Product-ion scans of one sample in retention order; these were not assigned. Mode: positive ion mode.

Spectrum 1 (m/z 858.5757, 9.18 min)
- 117.0902  11
- 158.9611  13
- 215.1440  12
- 216.9219  12
- 226.9512  14
- 233.1798  12
- 352.8951  11
- 430.9100  11
- 443.0640  9
- 679.4591  12
- 836.5757  10
- 856.5654  10
- 856.6564  9
- 858.5833  100

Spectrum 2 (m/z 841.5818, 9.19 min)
- 87.0450  12
- 203.1276  6
- 226.9495  11
- 362.9285  4
- 762.5170  4
- 791.5343  6
- 792.0341  6
- 797.5526  5
- 814.5512  4
- 820.5522  28
- 821.0534  23
- 821.5540  20
- 838.5992  10
- 841.5760  100

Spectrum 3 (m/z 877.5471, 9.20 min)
- 226.9514  3
- 320.8651  1
- 822.5706  1
- 843.5526  9
- 844.0585  9
- 844.5585  4
- 845.0539  3
- 873.1048  2
- 873.6018  90
- 873.9396  1
- 874.1054  100
- 874.6067  66
- 875.1053  25
- 875.6064  7

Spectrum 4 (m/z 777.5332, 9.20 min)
- 90.9766  7
- 132.9614  7
- 200.9321  7
- 200.9509  9
- 226.9547  38
- 228.9612  7
- 279.1933  7
- 336.9208  9
- 420.8903  7
- 441.8075  6
- 773.4727  8
- 774.5731  7
- 775.5514  8
- 777.5353  100

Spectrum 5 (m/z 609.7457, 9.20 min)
- 87.0433  10
- 184.8877  9
- 200.9484  14
- 226.9500  21
- 336.9272  11
- 338.0996  14
- 589.7236  8
- 590.0608  16
- 590.3998  24
- 590.7328  10
- 591.0588  16
- 601.8974  9
- 606.4093  11
- 609.7466  100

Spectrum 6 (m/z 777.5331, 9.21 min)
- 175.1338  4
- 200.9548  4
- 216.9262  5
- 226.9484  14
- 243.9377  5
- 479.9936  4
- 516.7363  4
- 744.5089  4
- 773.7180  4
- 773.8497  5
- 775.0441  6
- 775.5731  6
- 776.0146  5
- 777.5374  100

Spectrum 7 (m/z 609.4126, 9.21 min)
- 124.1190  4
- 158.9654  9
- 184.8852  9
- 200.9516  11
- 216.9287  4
- 226.9520  6
- 237.1118  5
- 337.1076  5
- 423.7760  5
- 438.7872  5
- 590.0590  9
- 590.4144  5
- 590.7451  8
- 609.4156  100

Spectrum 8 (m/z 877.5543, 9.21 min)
- 226.9490  3
- 820.5648  2
- 843.5529  15
- 844.0603  11
- 844.5717  6
- 873.0897  2
- 873.5029  3
- 873.6030  74
- 874.0023  2
- 874.1069  100
- 874.4892  2
- 874.6082  60
- 875.1072  22
- 875.6168  9

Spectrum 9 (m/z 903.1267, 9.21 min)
- 158.9625  29
- 226.9497  71
- 362.9243  15
- 430.9147  24
- 587.5461  11
- 588.5543  15
- 873.6066  32
- 874.1036  22
- 874.5942  17
- 899.6185  19
- 899.6859  11
- 899.9678  17
- 901.5988  36
- 903.1203  100

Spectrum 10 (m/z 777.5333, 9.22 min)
- 87.0427  5
- 90.9753  5
- 158.9625  2
- 226.9511  8
- 362.9171  3
- 408.9670  3
- 740.7828  2
- 763.8380  2
- 773.5245  4
- 773.9343  2
- 775.0617  8
- 775.5026  2
- 775.5692  4
- 777.5340  100

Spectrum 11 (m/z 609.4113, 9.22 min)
- 99.0792  5
- 158.9682  6
- 186.1250  8
- 200.9533  6
- 226.9501  9
- 227.0307  5
- 228.8197  5
- 330.0118  6
- 345.2399  4
- 404.9200  5
- 529.9820  4
- 590.0552  6
- 606.4333  6
- 609.4119  100

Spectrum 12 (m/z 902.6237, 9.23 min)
- 117.0876  5
- 158.9634  12
- 184.8901  5
- 226.9523  27
- 430.9148  5
- 587.5479  5
- 588.5577  5
- 873.0975  6
- 873.5753  4
- 874.1092  11
- 898.9310  8
- 899.2839  6
- 900.6511  9
- 902.6254  100

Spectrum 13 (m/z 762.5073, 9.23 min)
- 90.9749  15
- 101.0703  13
- 101.0960  10
- 115.0741  14
- 175.1314  12
- 216.9239  11
- 226.9512  28
- 273.1903  11
- 331.2318  12
- 352.7975  9
- 739.5234  11
- 740.0147  10
- 760.0308  13
- 762.5121  100

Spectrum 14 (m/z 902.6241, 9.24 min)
- 117.0931  3
- 158.9618  3
- 226.9498  19
- 362.9223  5
- 391.9040  3
- 430.9163  6
- 587.5507  6
- 873.6172  5
- 874.1072  7
- 898.9539  4
- 899.6260  5
- 900.1540  7
- 900.6450  6
- 902.6235  100

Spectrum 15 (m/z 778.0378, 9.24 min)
- 87.0465  3
- 184.8886  3
- 200.9441  3
- 216.9251  5
- 226.9546  3
- 367.2000  3
- 388.8721  3
- 417.1369  2
- 472.8975  3
- 756.5247  3
- 775.0574  5
- 775.5679  3
- 776.5169  5
- 778.0378  100

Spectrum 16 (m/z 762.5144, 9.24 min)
- 158.9635  9
- 215.1452  7
- 226.9510  18
- 252.8746  5
- 284.8197  7
- 362.9173  6
- 524.8141  6
- 727.4711  5
- 739.5082  14
- 740.0200  14
- 759.0212  8
- 759.1944  6
- 760.0372  10
- 762.5123  100

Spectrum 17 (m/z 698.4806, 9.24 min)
- 90.9757  14
- 158.9633  14
- 159.9702  13
- 214.1538  12
- 226.9509  100
- 228.9561  13
- 284.8079  20
- 294.9452  22
- 362.9250  29
- 446.7138  16
- 528.9141  14
- 676.4558  13
- 695.5306  17
- 696.7039  25

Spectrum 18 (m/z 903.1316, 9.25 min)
- 226.9486  11
- 362.9265  3
- 430.9105  3
- 587.5617  3
- 873.5800  2
- 874.1052  3
- 899.3074  2
- 899.6150  4
- 900.1553  8
- 900.6407  5
- 901.1489  2
- 901.1653  2
- 901.6171  18
- 903.1296  100

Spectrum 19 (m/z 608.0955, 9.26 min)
- 101.0947  37
- 186.1247  45
- 200.9527  37
- 226.9514  100
- 244.1664  84
- 248.1643  32
- 284.7888  27
- 286.8538  37
- 329.2052  35
- 336.9294  28
- 429.7884  27
- 604.4167  38
- 605.3802  29

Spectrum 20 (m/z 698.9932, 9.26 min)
- 90.9759  13
- 158.9637  39
- 184.8916  11
- 226.9501  100
- 227.9563  11
- 362.9261  28
- 430.9116  15
- 498.9060  15
- 675.4589  14
- 690.6716  7
- 695.4634  9
- 696.0374  7
- 696.4764  10
- 697.0170  11

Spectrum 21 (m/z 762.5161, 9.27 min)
- 99.0796  3
- 115.0729  4
- 157.1242  4
- 158.9627  4
- 206.1398  3
- 226.9514  12
- 235.1581  3
- 326.2163  2
- 430.9125  4
- 556.7562  2
- 739.5134  6
- 760.0448  11
- 760.5423  9
- 762.5145  100

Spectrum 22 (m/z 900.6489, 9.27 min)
- 158.9634  40
- 175.1353  30
- 226.9489  100
- 329.2125  20
- 352.8079  22
- 389.2489  20
- 566.8865  21
- 588.5656  21
- 679.4515  21
- 800.1284  20
- 841.2021  23
- 841.9182  29
- 899.1150  20
- 900.6559  52

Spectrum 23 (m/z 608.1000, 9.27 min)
- 107.9699  42
- 117.0884  67
- 175.1284  47
- 186.1234  59
- 200.9492  44
- 226.9533  100
- 247.8337  58
- 325.8974  45
- 389.2538  67
- 576.0297  41
- 585.4022  43
- 605.4088  81
- 605.5305  46
- 608.0980  41

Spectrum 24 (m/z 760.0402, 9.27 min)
- 87.0429  26
- 101.0702  29
- 184.8886  25
- 226.9514  43
- 438.2881  23
- 728.4740  27
- 739.5038  41
- 740.0189  28
- 756.5047  90
- 756.9948  100
- 757.4952  67
- 758.0167  46
- 758.5112  29
- 760.0340  30

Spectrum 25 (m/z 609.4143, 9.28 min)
- 117.0918  1
- 175.1313  1
- 200.9544  1
- 226.9537  1
- 273.1802  1
- 286.8586  1
- 294.9601  1
- 336.9262  1
- 351.2304  1
- 389.2486  1
- 470.9393  1
- 605.0804  1
- 607.4078  1
- 609.4156  100

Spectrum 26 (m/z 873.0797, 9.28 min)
- 87.0447  9
- 158.9647  6
- 226.9527  9
- 362.9264  4
- 566.8880  3
- 844.0619  7
- 849.5809  3
- 850.0781  10
- 850.5848  4
- 870.1147  6
- 870.5994  6
- 870.6459  3
- 871.1033  6
- 873.0809  100

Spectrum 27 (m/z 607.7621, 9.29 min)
- 81.0318  24
- 117.0921  54
- 175.1335  39
- 184.8960  28
- 186.1225  33
- 200.9568  32
- 233.1751  23
- 244.1668  36
- 247.8219  26
- 305.8665  24
- 447.2916  24
- 553.8924  26
- 604.4120  44
- 605.4161  100

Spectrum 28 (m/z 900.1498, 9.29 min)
- 81.0343  23
- 158.9633  38
- 226.9500  100
- 362.9251  27
- 505.3433  18
- 677.4564  17
- 737.4969  27
- 795.5297  19
- 815.0483  23
- 841.5864  20
- 841.9249  31
- 890.8318  17
- 895.4940  18
- 900.1553  77

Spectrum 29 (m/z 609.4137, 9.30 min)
- 184.8899  1
- 186.1200  1
- 226.9530  2
- 244.1661  2
- 273.1803  1
- 305.8742  2
- 306.2110  1
- 409.2686  1
- 447.2878  1
- 505.3326  1
- 506.3477  1
- 589.3881  1
- 602.4218  1
- 609.4137  100

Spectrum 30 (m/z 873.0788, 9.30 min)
- 87.0442  5
- 158.9628  4
- 226.9503  7
- 430.9148  5
- 566.8854  3
- 820.5428  2
- 849.5809  9
- 850.0759  7
- 850.5754  2
- 851.0900  2
- 870.1003  6
- 870.6075  10
- 871.1119  3
- 873.0826  100

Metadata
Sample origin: Homo sapiens
Mass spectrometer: maXis
Material: feces
Study: Danone fermentation study
Tags: fecal, fermentation, fermented foods
Accession: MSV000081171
